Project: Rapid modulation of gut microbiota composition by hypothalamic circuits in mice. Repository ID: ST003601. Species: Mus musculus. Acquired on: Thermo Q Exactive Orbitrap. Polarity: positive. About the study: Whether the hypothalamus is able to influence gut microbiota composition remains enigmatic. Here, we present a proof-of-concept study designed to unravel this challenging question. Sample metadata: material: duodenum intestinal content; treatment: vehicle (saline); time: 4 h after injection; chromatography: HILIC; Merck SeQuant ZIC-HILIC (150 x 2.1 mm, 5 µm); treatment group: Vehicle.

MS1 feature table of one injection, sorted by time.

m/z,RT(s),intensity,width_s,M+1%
152.0705,434,4.2e5,16,-
230.1383,434,3.6e5,10,-
218.2243,434,2.4e5,10,-
187.1077,434,2.4e5,20,-
173.0920,434,2.3e5,29,-
61.0285,434,2.0e5,45,-
532.2934,434,1.9e5,16,-
170.0811,434,1.4e5,23,-
81.0471,434,1.4e5,19,-
302.1958,434,1.1e5,23,-
540.3749,434,1.1e5,19,-
179.0637,434,6.7e4,36,-
174.1124,434,5.9e4,29,-
130.1225,438,7.4e5,10,-
836.5429,438,6.7e5,10,49
350.1010,438,5.8e5,19,-
812.5430,438,5.6e5,10,61
656.3610,438,5.1e5,10,-
85.0283,438,4.1e5,10,-
159.0651,438,4.1e5,13,-
441.3071,438,2.9e5,36,25
288.1799,438,2.6e5,16,-
224.0950,438,2.6e5,13,-
270.1332,438,2.1e5,29,-
194.1173,438,1.6e5,26,-
515.2830,438,1.2e5,16,-
158.1539,438,1.0e5,16,-
157.0972,438,8.4e4,42,-
459.2629,438,8.3e4,23,-
167.0564,438,6.1e4,32,-
267.1714,438,4.6e4,52,-
97.0396,438,3.9e4,19,-
439.2909,441,1.8e6,16,26
86.0963,441,1.5e6,16,-
83.0401,441,5.7e5,23,-
316.2841,441,5.6e5,16,-
83.0813,441,3.8e5,16,-
73.0761,441,3.6e5,16,-
432.1906,441,3.0e5,13,-
148.0968,441,2.0e5,39,-
499.2508,441,1.9e5,13,-
387.2593,441,1.7e5,16,-
514.3017,441,1.6e5,16,-
84.0443,441,1.5e5,65,-
400.2181,441,1.4e5,13,-
247.1651,441,8.5e4,23,-
81.0253,441,5.9e4,65,-
206.0845,441,5.3e4,29,-
140.0704,441,4.8e4,45,-
224.1277,441,4.8e4,32,-
137.0708,441,3.8e4,23,-
138.0429,444,1.5e6,10,-
497.1332,444,1.2e6,16,24
112.0505,444,6.0e5,16,-
514.1601,444,5.9e5,16,23
784.3790,444,5.6e5,13,-
267.1448,444,2.6e5,13,-
170.0923,444,8.5e4,26,-
112.1120,444,8.0e4,13,-
181.0720,444,7.5e4,29,-
93.0448,444,6.0e4,29,-
788.5428,447,1.3e6,19,43
221.0952,447,1.0e6,10,-
162.0581,447,9.3e5,23,-
362.2094,447,6.7e5,19,-
505.1924,447,6.4e5,16,-
130.0499,447,5.6e5,107,-
210.1123,447,3.2e5,13,-
60.0810,447,3.1e5,29,-
144.0655,447,2.3e5,84,-
113.0344,447,2.2e5,26,-
61.0415,447,1.7e5,23,-
152.0498,447,1.5e5,55,-
61.0287,447,1.5e5,42,-
369.3511,447,1.4e5,107,-
165.1021,447,1.1e5,23,-
152.1070,447,1.1e5,52,-
760.5115,447,1.0e5,19,-
355.2836,447,1.0e5,16,-
180.1017,447,9.9e4,19,-
114.0549,447,9.7e4,32,-
212.1492,447,9.3e4,23,-
115.0501,447,9.1e4,39,-
158.1174,447,9.1e4,45,-
153.1021,447,8.6e4,42,-
124.0523,447,8.4e4,19,-
182.0812,447,7.9e4,23,-
170.1174,447,7.0e4,16,-
154.0610,447,6.1e4,39,-
182.1538,447,5.4e4,49,-
144.1019,451,1.7e6,13,-
586.3595,451,1.4e6,39,39
222.0970,451,1.3e6,13,-
88.0868,451,9.3e5,13,-
204.0865,451,9.3e5,13,-
531.3092,451,8.5e5,13,31
118.1225,451,6.8e5,19,-
72.0808,451,6.2e5,48,-
428.2135,451,6.0e5,16,-
444.2446,451,2.6e5,16,-
